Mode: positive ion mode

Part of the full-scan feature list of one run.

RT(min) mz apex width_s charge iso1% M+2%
7.96 640.239 4.6e1 4 - - -
7.96 679.268 3.8e1 8 - - -
7.96 565.313 3.0e1 3 - - -
7.97 1222.555 2.5e1 4 - - -
7.97 505.280 5.8e1 5 - - -
7.97 641.248 3.3e1 9 - - -
7.97 1222.580 2.6e1 4 - - -
7.97 623.289 2.1e1 3 - - -
7.98 513.282 7.9e1 5 1 35 -
7.98 249.056 2.4e1 4 - - -
7.98 312.116 2.2e1 5 - - -
7.98 300.241 1.9e1 3 - - -
7.98 1186.669 1.9e1 4 - - -
7.99 273.221 2.2e1 3 - - -
7.99 583.307 1.9e1 4 - - -
8.00 547.291 7.2e1 5 1 43 -
8.00 299.242 6.4e1 4 - - -
8.00 636.231 6.0e1 7 - - -
8.00 605.292 6.0e1 4 1 34 -
8.00 565.301 4.2e1 7 - - -
8.00 141.957 2.8e1 4 - - -
8.00 566.306 2.5e1 5 - - -
8.03 139.989 2.0e1 14 - - -
8.05 115.965 2.0e1 9 - - -
8.09 557.168 2.4e1 4 - - -
8.10 301.259 3.7e1 5 - - -
8.11 301.253 6.3e1 3 - - -
8.15 113.965 6.5e1 68 - - -
8.15 111.985 2.6e1 7 - - -
8.17 141.960 4.4e1 21 - - -
8.19 112.016 4.1e1 41 - - -
8.21 111.980 2.0e1 4 - - -
8.22 154.992 2.0e1 5 - - -
8.23 115.964 2.3e1 6 - - -
8.33 100.508 1.9e1 30 - - -
8.35 110.018 2.6e1 36 - - -
8.43 186.955 4.1e1 3 - - -
8.46 128.952 5.6e1 75 - - -
8.50 141.962 4.1e1 6 - - -
8.53 265.105 4.9e1 7 - - -
8.54 186.961 3.6e1 7 - - -
8.60 141.959 3.8e1 13 - - -
8.62 432.240 2.3e1 6 - - -
8.63 387.178 2.5e1 6 - - -
8.65 111.983 2.5e1 6 - - -
8.67 141.961 4.5e1 8 - - -
8.69 265.106 5.6e1 4 - - -
8.70 100.509 2.1e1 9 - - -
8.76 274.273 2.1e1 8 - - -
8.77 139.988 2.2e1 13 - - -
8.83 111.982 2.2e1 2 - - -
8.90 111.984 2.1e1 23 - - -
8.91 141.960 4.4e1 16 - - -
8.96 186.958 4.1e1 10 - - -
9.03 128.954 4.9e1 3 - - -
9.08 487.096 2.6e1 4 - - -
9.12 826.266 6.3e1 6 1 73 -
9.12 488.266 3.6e1 7 - - -
9.12 147.067 3.1e1 8 - - -
9.12 129.056 1.9e1 6 - - -
9.12 486.101 7.0e1 5 - - -
9.12 281.101 6.9e1 6 1 22 -
9.12 369.172 5.3e1 9 - - -
9.12 366.039 2.8e1 6 - - -
9.13 425.140 7.3e1 8 - - -
9.13 486.094 6.2e1 10 - - -
9.13 792.366 2.6e1 5 - - -
9.14 321.040 2.1e1 7 - - -
9.14 119.048 2.0e1 5 - - -
9.15 487.109 4.0e1 7 - - -
9.16 288.286 6.9e1 4 - - -
9.16 323.048 2.0e1 4 - - -
9.17 258.246 2.9e1 6 - - -
9.20 139.992 1.9e1 16 - - -
9.25 141.962 4.3e1 7 - - -
9.26 115.966 2.7e1 74 - - -
9.31 111.988 2.0e1 8 - - -
9.33 186.962 4.2e1 7 - - -
9.37 130.969 4.5e1 5 - - -
9.39 130.966 3.9e1 3 - - -
9.40 128.953 4.4e1 35 - - -
9.45 139.994 2.2e1 7 - - -
9.49 316.281 2.3e1 4 - - -
9.54 141.962 4.3e1 14 - - -
9.54 186.962 3.7e1 12 - - -
9.60 111.987 1.9e1 5 - - -
9.61 130.968 4.4e1 44 - - -
9.67 111.981 2.1e1 4 - - -
9.69 141.958 3.7e1 7 - - -
9.72 333.204 2.3e1 8 - - -
9.74 128.950 4.2e1 10 - - -
9.74 275.203 2.4e1 6 - - -
9.76 1179.383 4.1e1 11 - - -
9.77 944.092 2.3e1 5 - - -
9.78 1179.879 3.3e1 9 - - -
9.79 139.990 2.6e1 21 - - -
9.79 943.894 2.6e1 6 - - -
9.79 943.501 2.6e1 10 - - -
9.79 953.699 2.3e1 10 - - -
9.79 953.081 2.3e1 4 - - -
9.80 1191.371 3.4e1 10 - - -
9.80 186.963 3.2e1 4 - - -
9.80 1180.144 2.3e1 6 - - -
9.80 944.103 2.0e1 8 - - -
9.81 953.299 3.1e1 9 1 37 -
9.81 1191.136 2.1e1 7 2 131 -
9.82 1179.630 4.4e1 8 - - -
9.82 943.698 3.0e1 8 - - -
9.82 943.910 2.2e1 9 - - -
9.83 947.684 2.1e1 2 - - -
9.83 1180.128 1.9e1 4 - - -
9.83 1191.894 2.2e1 4 - - -
9.84 953.506 2.5e1 6 - - -
9.84 944.304 2.0e1 10 - - -
9.86 100.509 2.4e1 48 - - -
9.88 183.081 5.6e1 7 - - -
9.90 141.961 3.9e1 26 - - -
9.97 241.884 2.1e1 9 - - -
9.99 110.018 2.5e1 28 - - -
10.00 111.520 2.1e1 13 - - -
10.06 446.252 5.5e1 7 1 35 -
10.06 437.196 5.5e1 7 - - -
10.10 318.300 6.4e1 6 - - -
10.14 141.958 3.8e1 16 - - -
10.15 186.962 3.7e1 9 - - -
10.15 139.991 3.2e1 11 - - -
10.16 113.965 5.6e1 38 - - -
10.17 293.212 2.3e1 7 1 17 -
10.20 128.952 3.8e1 37 - - -
10.25 346.295 7.2e1 9 - - -
10.25 139.988 2.7e1 3 - - -
10.26 1032.530 5.8e1 12 - - -
10.27 677.388 3.4e1 3 - - -
10.27 135.118 3.7e1 11 - - -
10.27 297.248 2.2e1 3 - - -
10.30 360.310 7.8e1 11 - - -
10.30 368.144 6.8e1 9 - - -
10.30 593.260 2.2e1 3 - - -
10.31 704.327 7.8e1 8 2 65 -
10.31 779.299 2.1e1 9 - - -
10.32 1043.516 3.3e1 4 2 86 -
10.32 406.188 2.2e1 5 - - -
10.32 1406.644 2.0e1 4 - - -
10.33 243.212 4.9e1 4 - - -
10.33 1375.729 4.9e1 5 1 96 -
10.33 569.243 3.5e1 9 - - -
10.33 1042.523 2.1e1 4 - - -
10.33 734.305 1.9e1 6 - - -
10.33 382.262 3.9e1 4 - - -
10.33 568.240 2.8e1 6 - - -
10.33 615.314 2.4e1 5 - - -
10.34 366.146 6.9e1 10 - - -
10.34 515.322 6.7e1 7 1 38 -
10.34 571.240 4.4e1 9 - - -
10.34 707.318 4.2e1 6 - - -
10.34 382.266 4.2e1 8 - - -
10.34 702.363 3.4e1 9 - - -
10.34 139.991 2.4e1 11 - - -
10.34 715.325 1.9e1 8 - - -
10.36 368.647 2.8e1 8 2 71 -
10.37 733.301 3.9e1 10 - - -
10.37 243.209 3.6e1 4 - - -
10.37 186.962 2.6e1 6 - - -
10.38 336.259 2.7e1 4 - - -
10.38 376.309 2.5e1 12 - - -
10.38 499.322 2.2e1 3 - - -
10.40 341.268 2.1e1 9 1 29 -
10.41 1032.540 4.3e1 8 1 76 31
10.44 113.965 5.0e1 65 - - -
10.47 540.307 5.4e1 7 - - -
10.47 452.243 3.1e1 9 - - -
10.48 521.282 8.1e1 5 - - -
10.48 478.294 2.0e1 5 - - -
10.49 492.272 6.0e1 8 - - -
10.49 139.988 3.0e1 23 - - -
10.49 186.962 2.6e1 7 - - -
10.53 521.270 6.9e1 7 - - -
10.54 130.970 2.9e1 8 - - -
10.54 728.285 2.3e1 3 - - -
10.54 460.277 1.9e1 6 - - -
10.56 279.235 1.9e1 7 - - -
10.57 1406.655 2.1e1 7 1 138 -
10.58 367.147 8.5e1 10 - - -
10.58 704.328 8.3e1 6 2 95 -
10.58 733.290 5.1e1 10 1 42 -
10.58 368.144 5.0e1 4 2 38 -
10.58 243.211 4.8e1 5 - - -
10.58 674.299 2.5e1 6 - - -
10.58 1353.768 2.3e1 5 - - -
10.59 659.363 8.2e1 8 1 37 -
10.59 1375.726 6.5e1 7 1 85 -
10.59 633.286 4.9e1 5 - - -
10.59 1044.527 3.7e1 6 - - -
10.59 722.433 3.2e1 6 - - -
10.59 366.146 2.9e1 8 2 52 -
10.59 1370.779 2.7e1 5 - - -
10.59 111.519 1.9e1 4 - - -
10.60 677.381 5.0e1 5 - - -
10.60 569.243 3.2e1 9 - - -
10.60 1042.508 2.1e1 5 2 95 -
